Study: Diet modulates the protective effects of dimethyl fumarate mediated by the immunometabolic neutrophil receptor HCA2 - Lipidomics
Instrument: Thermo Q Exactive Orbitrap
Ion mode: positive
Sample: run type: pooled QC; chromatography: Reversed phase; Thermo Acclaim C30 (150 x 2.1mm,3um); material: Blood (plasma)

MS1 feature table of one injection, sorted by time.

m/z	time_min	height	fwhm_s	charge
802.0978	12.10	3.0e5	14	-
1375.0758	12.14	9.7e5	13	1
780.5518	12.14	7.9e5	56	1
523.4731	12.14	5.7e5	13	-
1309.0657	12.14	4.1e5	11	1
746.5516	12.14	4.0e5	13	-
982.5743	12.14	2.6e5	16	-
1350.0641	12.14	2.4e5	11	-
904.5597	12.14	2.4e5	13	-
945.5612	12.14	2.4e5	13	-
676.5289	12.14	2.4e5	11	-
563.4654	12.20	3.3e6	19	1
861.6853	12.20	6.4e5	16	1
846.6334	12.20	4.3e5	16	-
804.5521	12.20	4.2e5	44	-
827.6652	12.20	4.1e5	13	-
804.5914	12.20	3.6e5	16	-
883.6684	12.20	2.7e5	13	1
639.4970	12.23	6.3e6	13	1
794.5709	12.23	4.1e6	16	1
631.5671	12.23	3.2e6	13	1
634.5416	12.23	1.7e6	13	-
686.5731	12.23	1.4e6	13	1
908.6240	12.23	1.1e6	13	1
653.5515	12.23	1.1e6	10	1
629.5516	12.23	1.0e6	19	1
1401.0925	12.23	8.8e5	10	1
669.5461	12.23	8.4e5	13	1
617.5147	12.23	7.6e5	10	-
913.5782	12.23	7.5e5	13	-
816.5511	12.23	7.3e5	10	-
599.5040	12.23	5.8e5	13	1
935.5630	12.23	5.4e5	10	-
1335.0809	12.23	5.2e5	13	1
724.5271	12.23	4.6e5	10	1
756.5543	12.23	4.1e5	43	-
838.5353	12.23	3.7e5	10	-
655.4702	12.23	3.5e5	10	-
1385.0971	12.23	3.1e5	16	-
1426.0939	12.23	2.4e5	10	-
691.5285	12.27	3.9e6	13	1
549.4884	12.27	2.5e6	16	1
770.5704	12.27	2.4e6	16	1
702.5449	12.27	2.0e6	16	1
1155.9737	12.27	1.4e6	13	1
584.5258	12.27	1.2e6	13	1
1129.9589	12.27	6.9e5	10	1
1451.1079	12.27	5.5e5	16	1
792.5527	12.27	5.1e5	10	-
772.5870	12.27	5.0e5	28	-
605.4545	12.27	4.7e5	10	-
1205.9886	12.27	3.8e5	10	-
746.5143	12.27	3.3e5	10	-
637.5563	12.31	3.1e6	16	1
800.5601	12.31	2.7e6	16	1
844.6191	12.31	2.0e6	19	1
681.4860	12.31	1.6e6	14	1
822.5399	12.31	1.5e6	13	1
1232.0040	12.31	1.2e6	11	1
890.5272	12.31	6.3e5	10	-
980.6731	12.31	4.1e5	11	-
853.6078	12.31	3.2e5	11	-
822.6369	12.36	9.2e6	23	1
660.5572	12.36	7.6e6	14	1
643.5306	12.36	3.4e6	14	1
958.6904	12.36	3.2e6	14	1
625.5199	12.36	2.0e6	14	1
886.5907	12.36	8.1e5	21	1
589.5558	12.36	7.3e5	14	1
339.2893	12.36	6.8e5	14	-
1411.1119	12.36	6.0e5	16	1
688.5886	12.36	5.4e5	11	-
907.5749	12.36	4.5e5	24	-
958.5734	12.36	4.4e5	26	1
1389.0930	12.36	4.4e5	11	-
890.6624	12.36	3.0e5	30	-
770.6061	12.42	6.6e6	18	1
890.5864	12.42	2.9e6	24	1
1477.1214	12.42	1.9e6	16	1
1465.1211	12.42	1.4e6	9	1
605.5504	12.42	1.3e6	19	1
838.5666	12.42	1.0e6	16	-
792.5893	12.42	1.0e6	15	1
1453.1184	12.42	9.1e5	22	1
728.5600	12.42	8.4e5	17	1
1503.1369	12.42	7.3e5	16	1
1258.0208	12.42	5.7e5	11	1
864.5086	12.42	3.0e5	16	-
774.5424	12.46	2.9e6	13	1
984.7055	12.46	2.7e6	13	1
611.5413	12.46	2.4e6	16	1
928.6014	12.46	1.6e6	25	1
1415.1054	12.46	1.2e6	13	1
1590.1811	12.46	1.1e6	13	1
774.9298	12.46	1.0e6	19	2
1526.8648	12.46	1.0e6	16	1
1552.1702	12.46	8.8e5	13	1
851.6322	12.46	7.5e5	19	-
1006.6854	12.46	4.1e5	13	-
1594.8561	12.46	3.9e5	16	1
1564.1673	12.52	2.8e6	16	1
1612.2318	12.52	2.4e6	13	1
1427.1046	12.52	2.3e6	29	-
1672.2227	12.52	2.2e6	16	1
1634.2137	12.52	2.2e6	16	1
1586.1429	12.52	1.4e6	13	1
1464.8949	12.52	1.4e6	16	1
1608.2263	12.52	1.2e6	13	1
871.6680	12.52	1.2e6	16	1
1609.1345	12.52	1.2e6	13	-
1197.9822	12.52	1.1e6	22	-
1180.7325	12.52	9.7e5	16	2
1576.0512	12.52	9.0e5	13	1
1630.2152	12.52	8.9e5	16	1
1234.4062	12.52	8.2e5	16	2
888.6482	12.52	6.7e5	16	-
1621.1903	12.52	5.8e5	13	-
2294.5061	12.52	5.7e5	13	-
1254.4118	12.52	5.5e5	13	-
870.6685	12.52	4.9e5	22	-
1660.2299	12.52	4.5e5	16	-
1676.2502	12.52	4.3e5	13	-
1199.9876	12.52	3.8e5	19	-
600.5198	12.58	1.1e7	19	-
902.5857	12.58	1.0e7	16	1
1624.2246	12.58	6.2e6	16	1
1646.2064	12.58	5.8e6	13	1
812.5548	12.58	2.9e6	19	1
850.5723	12.58	2.5e6	19	1
1187.9616	12.58	2.0e6	13	1
970.5727	12.58	1.6e6	16	1
835.0981	12.58	1.4e6	13	-
1240.4022	12.58	1.3e6	13	2
628.5509	12.58	1.2e6	19	-
916.6013	12.58	9.1e5	16	1
621.4493	12.58	9.0e5	19	-
1038.5602	12.58	8.2e5	16	1
1418.0892	12.58	7.7e5	13	-
1170.2454	12.58	6.4e5	16	2
1587.0372	12.58	6.3e5	13	-
1228.9064	12.58	6.1e5	19	-
829.0994	12.58	4.1e5	13	-
832.6212	12.58	2.9e5	16	-
766.6111	12.63	5.6e6	22	1
919.5742	12.63	1.9e6	16	1
383.3149	12.63	8.4e5	16	-
1619.2473	12.63	6.9e5	9	-
892.5565	12.63	5.8e5	13	-
876.5700	12.63	5.4e5	13	-
704.5585	12.63	4.6e5	26	-
807.6351	12.67	9.9e6	15	1
848.6510	12.67	6.2e6	19	1
870.6348	12.67	1.3e6	22	-
875.6228	12.67	9.2e5	13	-
1198.9860	12.67	8.7e5	22	-
862.6279	12.74	6.7e6	29	1
852.5699	12.74	3.3e6	12	1
1428.1088	12.74	2.3e6	29	-
934.6898	12.74	2.0e6	12	1
884.6154	12.74	1.3e6	15	-
610.5405	12.79	1.1e7	13	1
794.6023	12.79	6.8e6	13	1
781.6209	12.79	6.6e6	13	1
820.6196	12.79	3.9e6	17	1
716.5955	12.79	1.7e6	17	-
805.6297	12.79	1.0e6	16	-
1572.1897	12.83	6.7e6	14	1
641.5114	12.83	6.1e6	14	1
1191.3939	12.83	2.2e6	20	2
1622.2030	12.83	1.8e6	26	-
337.2731	12.83	1.5e6	17	-
2245.5010	12.83	1.3e6	20	-
810.5179	12.83	1.3e6	26	-
1596.1869	12.83	1.2e6	32	-
810.6766	12.83	1.0e6	26	-
1546.1758	12.83	8.1e5	24	-
1539.0409	12.83	6.5e5	17	-
1550.2078	12.90	1.2e7	17	1
754.5741	12.90	1.2e7	17	1
788.5569	12.90	1.1e7	23	1
1542.1817	12.90	7.1e6	17	1
728.5593	12.90	6.0e6	17	1
826.5712	12.90	4.7e6	29	1
1516.1657	12.90	4.4e6	14	1
613.5556	12.90	3.8e6	17	1
1625.2219	12.90	3.4e6	36	1
788.4978	12.90	3.1e6	20	1
619.5288	12.90	3.0e6	17	-
1561.2340	12.90	2.6e6	14	1
1585.7030	12.90	2.2e6	17	1
1604.6886	12.90	1.7e6	14	-
1217.9111	12.90	1.5e6	36	2
1991.5103	12.90	1.4e6	14	-
1980.5093	12.90	1.3e6	14	-
1565.1690	12.90	1.3e6	24	-
751.5263	12.90	1.3e6	32	1
966.6961	12.90	1.2e6	14	-
1583.2102	12.90	1.2e6	23	1
847.6639	12.90	1.2e6	36	-
1754.2992	12.90	1.1e6	14	-
1243.8774	12.90	1.1e6	14	-
339.2883	12.90	1.1e6	20	-
1548.2514	12.90	9.7e5	14	-
812.1047	12.90	8.7e5	23	-
789.7589	12.90	8.2e5	17	-
1620.1938	12.90	6.7e5	32	-
2387.8214	12.96	8.8e6	14	-
1992.0089	12.96	6.5e6	10	2
2385.8153	12.96	5.7e6	17	-
850.6303	12.96	5.2e6	20	1
2386.3157	12.96	4.6e6	14	2
1587.2160	12.96	4.4e6	14	2
1982.0225	12.96	4.3e6	14	-
1609.7343	12.96	4.2e6	13	2
1981.5178	12.96	4.1e6	14	1
1193.4109	12.96	3.9e6	17	2
1995.0230	12.96	3.2e6	10	-
1971.0297	12.96	2.2e6	10	-
2399.8441	12.96	2.0e6	13	-
2003.5326	12.96	2.0e6	10	2
2025.9973	12.96	1.8e6	13	2
2389.8431	12.96	1.7e6	14	-
2420.8135	12.96	1.6e6	10	-
2454.7965	12.96	1.6e6	13	-
2035.0079	12.96	1.3e6	13	-
1645.7244	12.96	1.2e6	13	-
1568.1894	12.96	1.1e6	17	-
1571.1905	12.96	9.9e5	17	-
1590.2226	12.96	9.2e5	14	-
874.6703	12.96	8.1e5	20	-
849.6172	12.96	6.4e5	45	-
826.6307	13.02	9.3e6	20	1
1215.9312	13.02	4.5e6	16	2
799.6066	13.02	2.9e6	23	2
1632.2010	13.02	2.7e6	17	2
2038.0321	13.02	2.4e6	13	1
2038.5207	13.02	2.3e6	13	1
770.5704	13.02	2.1e6	13	-
1640.7037	13.02	1.5e6	17	2
780.5894	13.02	1.2e6	23	-
1643.7285	13.02	1.2e6	13	2
1247.3905	13.02	1.2e6	23	2
788.0257	13.02	1.1e6	26	-
1653.2307	13.02	1.1e6	20	-
822.1240	13.02	1.0e6	12	-
1227.4531	13.02	7.0e5	12	-
1683.1855	13.02	6.2e5	23	1
1621.2614	13.07	1.1e7	16	1
1666.1944	13.07	5.5e6	23	1
811.0998	13.07	3.1e6	26	-
1238.3985	13.07	3.0e6	20	2
901.6374	13.07	1.9e6	22	1
1666.6950	13.07	1.9e6	16	1
1249.9243	13.07	1.7e6	16	2
742.6101	13.07	1.6e6	26	-
1678.2218	13.07	1.4e6	12	-
1272.3881	13.07	1.3e6	20	2
1689.2429	13.07	1.2e6	12	1
1734.1802	13.07	1.1e6	20	1
1306.8851	13.07	1.0e6	12	2
1233.8820	13.07	8.4e5	20	-
1284.9194	13.07	7.3e5	9	-
872.5675	13.07	5.9e5	12	-
864.6478	13.12	7.2e6	22	1
1284.4214	13.12	1.3e6	15	-
895.5769	13.17	3.1e6	22	1
946.5738	13.17	2.9e6	19	1
868.5549	13.17	1.3e6	30	-
1014.5622	13.17	1.2e6	22	1
892.6027	13.17	1.1e6	19	1
848.6563	13.17	1.1e6	25	-
886.6283	13.17	9.7e5	19	1
1082.5479	13.17	7.7e5	15	1
984.7073	13.17	7.4e5	12	1
936.5437	13.17	5.1e5	18	-
963.5654	13.17	4.8e5	21	-
818.6033	13.17	4.2e5	18	-
846.6713	13.17	4.1e5	12	-
1028.5797	13.17	3.2e5	18	1
804.6312	13.22	2.0e6	19	1
686.5729	13.22	1.7e6	15	1
1479.1375	13.22	1.6e6	12	1
1592.2458	13.22	1.3e6	12	1
764.6413	13.22	1.1e6	15	1
1189.7917	13.22	7.8e5	12	1
734.6059	13.22	6.4e5	22	-
1455.1356	13.22	6.0e5	12	1
1499.9320	13.22	5.8e5	12	1
669.5442	13.22	5.7e5	15	-
1648.2160	13.22	4.8e5	12	-
803.6624	13.22	4.7e5	15	-
717.5448	13.22	3.9e5	12	-
1150.5338	13.22	3.1e5	18	1
795.6089	13.22	2.6e5	18	-
720.5541	13.22	2.4e5	12	-
615.4969	13.22	2.3e5	30	-
691.5282	13.27	2.4e6	18	1
589.5558	13.27	2.3e6	15	1
1482.9052	13.27	1.1e6	15	1
1628.2527	13.27	9.1e5	15	1
1595.2479	13.27	8.0e5	12	-
806.5692	13.27	7.8e5	36	1
1504.8885	13.27	7.4e5	12	1
929.7329	13.27	7.2e5	12	1
823.6043	13.27	6.8e5	21	2
848.6140	13.27	6.1e5	25	-
1651.2325	13.27	5.9e5	16	-
1167.8112	13.27	5.5e5	12	1
1518.1835	13.27	5.2e5	10	-
833.5882	13.27	4.1e5	23	-
858.5998	13.27	3.2e5	21	-
768.5898	13.27	3.2e5	24	-
884.5750	13.27	3.1e5	15	-
1618.2592	13.27	2.6e5	25	-
774.6020	13.27	2.6e5	25	-
876.5716	13.27	2.6e5	63	-
807.6359	13.33	1.2e7	15	1
822.6361	13.33	8.0e6	21	1
860.6143	13.33	7.5e6	15	1
730.5757	13.33	5.6e6	15	1
1398.1502	13.33	5.2e6	15	1
904.6020	13.33	5.1e6	21	1
778.5770	13.33	3.8e6	15	1
1424.1651	13.33	2.9e6	12	1
698.2558	13.33	2.6e6	13	1
844.6188	13.33	1.8e6	15	1
738.6252	13.33	1.7e6	12	1
756.6365	13.33	1.6e6	15	1
875.6239	13.33	1.4e6	18	1
752.5578	13.33	1.2e6	13	1
852.5893	13.33	1.0e6	15	1
990.7044	13.33	9.8e5	13	-
1395.1873	13.33	8.6e5	12	1
928.6028	13.33	8.3e5	18	1
800.5588	13.33	6.4e5	12	1
576.5717	13.33	6.0e5	12	-
973.5950	13.33	5.2e5	18	-
780.5540	13.33	5.2e5	55	1
968.7110	13.33	5.1e5	12	-
772.5866	13.33	4.9e5	15	1
774.5419	13.33	4.7e5	15	-
918.6184	13.33	4.5e5	15	-
894.5685	13.33	4.3e5	24	-
1011.5991	13.33	3.7e5	15	-
804.5531	13.33	3.0e5	21	-
873.6849	13.33	2.7e5	15	-
643.5185	13.33	2.5e5	15	-
1096.5659	13.33	2.5e5	21	-
1198.0923	13.38	1.2e7	12	1
570.5478	13.38	8.9e6	12	1
605.5851	13.38	4.8e6	12	1
778.6188	13.38	3.3e6	15	1
609.5344	13.38	3.1e6	15	-
1197.0863	13.38	1.5e6	8	-
626.5145	13.38	1.3e6	15	-
921.5922	13.38	9.2e5	21	-
346.3332	13.38	6.6e5	8	-
678.5283	13.38	5.9e5	8	1
821.6231	13.38	5.7e5	20	-
1229.0618	13.38	4.0e5	8	-
943.6138	13.38	3.9e5	15	1
604.5787	13.38	2.4e5	11	-
746.5715	13.43	4.8e6	13	1
798.6381	13.43	4.4e6	22	1
605.5514	13.43	2.1e6	13	1
768.5535	13.43	1.1e6	13	1
837.6839	13.43	5.8e5	16	-
790.5342	13.43	5.3e5	23	1
760.6216	13.43	3.7e5	25	1
900.6850	13.43	3.5e5	17	1
858.5239	13.43	2.5e5	11	-
841.6507	13.47	3.0e6	30	1
667.5285	13.47	2.8e6	21	1
890.6651	13.47	9.0e5	18	1
662.5737	13.47	7.4e5	29	-
603.4971	13.47	6.6e5	13	1
790.5425	13.47	5.1e5	25	1
627.5373	13.47	3.8e5	19	-
1255.0785	13.47	3.4e5	11	-
1487.9339	13.47	3.3e5	13	1
930.6170	13.47	2.4e5	39	-
824.6525	13.52	4.9e6	22	1
1470.9080	13.52	6.4e5	15	1
641.5880	13.52	5.6e5	15	1
1492.8905	13.52	4.0e5	13	1
792.5916	13.52	3.6e5	13	1
1458.9084	13.52	2.7e5	13	1
830.6491	13.55	5.4e6	12	1
790.6569	13.55	1.3e6	12	1
942.6968	13.55	1.2e6	13	1
808.6694	13.55	1.1e6	12	1
628.6042	13.55	8.4e5	12	1
1337.8704	13.55	4.0e5	12	1
1496.9236	13.55	3.6e5	11	1
1359.8524	13.55	2.9e5	12	1
629.5132	13.59	7.1e5	15	1
548.5051	13.59	3.5e5	13	1
553.4604	13.59	2.5e5	13	-
872.6536	13.63	1.5e6	22	1
850.6693	13.63	1.4e6	22	-
